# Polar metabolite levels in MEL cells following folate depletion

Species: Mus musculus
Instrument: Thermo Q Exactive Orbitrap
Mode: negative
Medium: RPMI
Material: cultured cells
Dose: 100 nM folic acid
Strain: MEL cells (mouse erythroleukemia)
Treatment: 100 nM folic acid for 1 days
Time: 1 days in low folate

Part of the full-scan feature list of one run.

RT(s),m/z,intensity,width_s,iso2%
448,152.996,4.1e4,9,-
448,213.078,3.5e4,11,-
448,137.025,3.5e4,9,-
448,820.578,3.0e4,9,-
448,188.093,2.7e4,11,-
451,784.157,3.7e5,18,-
451,129.024,1.1e5,23,-
451,114.062,8.8e4,7,-
451,147.067,6.5e4,16,-
451,369.009,5.8e4,25,-
451,372.027,5.7e4,18,-
451,318.933,5.6e4,9,-
451,187.109,5.6e4,9,-
451,274.021,5.2e4,16,-
451,228.206,4.6e4,9,-
451,371.976,4.5e4,21,-
451,118.999,4.5e4,18,-
451,340.205,4.1e4,16,-
451,129.059,4.1e4,48,-
451,365.056,3.4e4,11,-
453,125.900,1.8e5,9,-
453,230.079,1.5e5,16,-
453,392.049,1.1e5,69,-
453,127.898,1.1e5,67,-
453,126.020,5.4e4,18,-
453,223.799,4.8e4,21,-
453,211.098,4.4e4,21,-
453,132.930,4.3e4,23,-
453,140.072,4.2e4,28,-
453,282.253,4.1e4,57,-
453,322.051,3.5e4,16,-
453,373.973,3.2e4,16,-
453,158.127,3.0e4,11,-
453,343.030,2.9e4,9,-
455,80.965,9.7e4,64,-
455,137.987,6.1e4,16,-
455,134.047,5.2e4,9,-
455,157.051,4.8e4,21,-
455,113.025,2.9e4,11,-
455,118.958,2.6e4,9,-
457,96.978,2.6e5,25,-
457,105.936,1.6e5,67,-
457,213.002,1.6e5,69,-
457,129.025,1.2e5,34,-
457,208.047,1.1e5,69,-
457,313.005,1.1e5,69,-
457,242.042,6.3e4,14,-
457,205.036,6.1e4,11,-
457,226.182,4.9e4,27,-
457,267.234,4.7e4,48,-
457,236.106,4.0e4,18,-
457,349.032,4.0e4,25,-
457,207.052,4.0e4,9,-
457,120.973,4.0e4,44,-
457,337.332,3.6e4,9,-
457,168.955,3.6e4,9,-
460,202.049,3.9e5,16,-
460,186.087,3.4e5,16,-
460,152.981,2.7e5,76,-
460,339.201,1.8e5,80,-
460,354.084,7.0e4,9,-
460,218.023,6.6e4,16,-
460,144.067,6.2e4,16,-
460,100.041,6.2e4,64,-
460,238.129,5.8e4,21,-
460,423.060,4.6e4,21,-
460,376.067,4.6e4,11,-
460,135.046,4.5e4,48,-
460,171.031,4.5e4,27,-
460,124.041,4.3e4,16,-
460,302.137,3.7e4,9,-
460,184.969,3.6e4,18,-
460,160.026,3.5e4,34,-
460,386.094,2.8e4,11,-
462,204.088,5.6e5,16,-
462,212.076,3.4e5,25,-
462,189.091,2.9e5,14,-
462,261.062,2.4e5,21,-
462,125.900,1.8e5,14,-
462,191.012,9.8e4,9,-
462,152.535,7.7e4,16,-
462,179.036,6.1e4,11,-
462,364.112,5.5e4,9,-
462,372.095,5.4e4,11,-
462,174.041,5.4e4,18,-
462,166.044,4.5e4,23,-
462,159.067,4.3e4,14,-
462,163.041,4.3e4,18,-
462,485.205,3.7e4,16,-
462,190.932,3.7e4,23,-
462,216.831,3.5e4,9,-
462,228.206,3.3e4,32,-
462,181.064,2.9e4,11,-
464,420.146,4.7e5,28,-
464,348.030,1.6e5,62,-
464,94.993,1.1e5,74,-
464,362.104,9.3e4,11,-
464,96.985,8.8e4,55,-
464,107.934,8.6e4,67,-
464,131.072,6.0e4,55,-
464,185.083,5.4e4,44,-
464,186.078,4.9e4,11,-
464,117.056,4.5e4,25,-
464,399.043,4.0e4,11,-
464,228.010,3.9e4,16,-
464,113.000,3.8e4,9,-
464,88.012,3.6e4,16,-
464,213.016,3.3e4,9,-
467,137.941,5.3e4,69,-
467,242.177,4.8e4,46,-
467,201.078,4.8e4,11,-
467,303.037,3.6e4,21,-
467,246.978,3.2e4,14,-
467,237.077,3.2e4,12,-
469,401.059,5.0e5,78,-
469,116.960,3.6e5,53,-
469,321.048,3.3e5,71,-
469,135.971,3.2e5,96,-
469,96.978,3.1e5,12,-
469,232.925,2.5e5,9,-
469,122.968,2.3e5,69,-
469,305.033,1.2e5,14,-
469,336.328,1.2e5,74,-
469,212.018,1.0e5,74,-
469,297.047,1.0e5,18,-
469,216.033,9.0e4,12,-
469,149.046,7.1e4,9,-
469,166.958,6.3e4,62,-
469,174.955,5.9e4,16,-
469,234.043,5.9e4,21,-
469,134.047,5.8e4,14,-
469,235.122,5.2e4,34,-
469,113.992,4.9e4,51,-
469,142.015,4.2e4,35,-
469,168.955,3.7e4,12,-
469,277.182,2.8e4,9,-
471,170.997,9.6e4,48,-
471,131.035,8.9e4,60,-
471,245.044,8.8e4,16,-
471,258.922,6.1e4,51,-
471,140.979,5.9e4,48,-
471,580.261,5.1e4,46,-
471,152.036,4.8e4,48,-
471,412.111,4.7e4,21,-
471,433.196,4.2e4,18,-
471,129.068,4.1e4,41,-
471,354.962,3.9e4,14,-
471,192.974,3.9e4,32,-
471,205.160,3.7e4,28,-
471,112.936,3.7e4,12,-
471,325.042,3.3e4,18,-
471,118.958,3.1e4,9,-
471,340.205,3.0e4,28,-
471,457.177,2.9e4,12,-
473,222.045,9.9e4,18,-
473,381.544,9.5e4,21,-
473,499.571,6.2e4,9,-
473,222.099,3.5e4,12,-
476,248.701,1.9e5,14,-
476,145.051,9.0e4,37,-
476,144.007,8.9e4,71,-
476,72.970,7.1e4,67,-
476,414.542,6.0e4,12,-
476,134.047,5.8e4,14,-
476,124.041,4.9e4,23,-
476,277.145,3.8e4,21,-
476,503.197,3.8e4,21,-
476,143.035,3.0e4,12,-
478,425.059,2.3e5,16,-
478,344.037,1.7e5,21,-
478,125.900,1.4e5,12,-
478,259.005,1.0e5,12,-
478,830.106,7.3e4,16,-
478,127.040,6.8e4,23,-
478,300.041,5.5e4,55,-
478,159.067,4.8e4,14,-
478,215.093,3.7e4,9,-
480,96.978,2.4e5,9,-
480,191.030,7.4e4,14,-
480,113.025,5.5e4,37,-
480,423.042,5.1e4,16,-
480,234.697,4.5e4,16,-
480,323.063,4.3e4,23,-
480,146.025,2.9e4,12,-
480,99.045,2.5e4,12,-
483,135.945,1.3e5,80,-
483,364.120,7.6e4,14,-
483,134.047,6.9e4,9,-
483,249.035,5.5e4,12,-
483,187.062,4.2e4,64,-
483,379.070,4.2e4,14,-
483,163.113,3.8e4,18,-
483,194.906,3.4e4,16,-
483,364.986,3.2e4,12,-
483,487.022,2.9e4,9,-
483,185.119,2.6e4,14,-
485,90.972,5.3e5,74,-
485,76.970,4.5e5,76,-
485,383.116,1.8e5,14,-
485,390.983,1.2e5,64,-
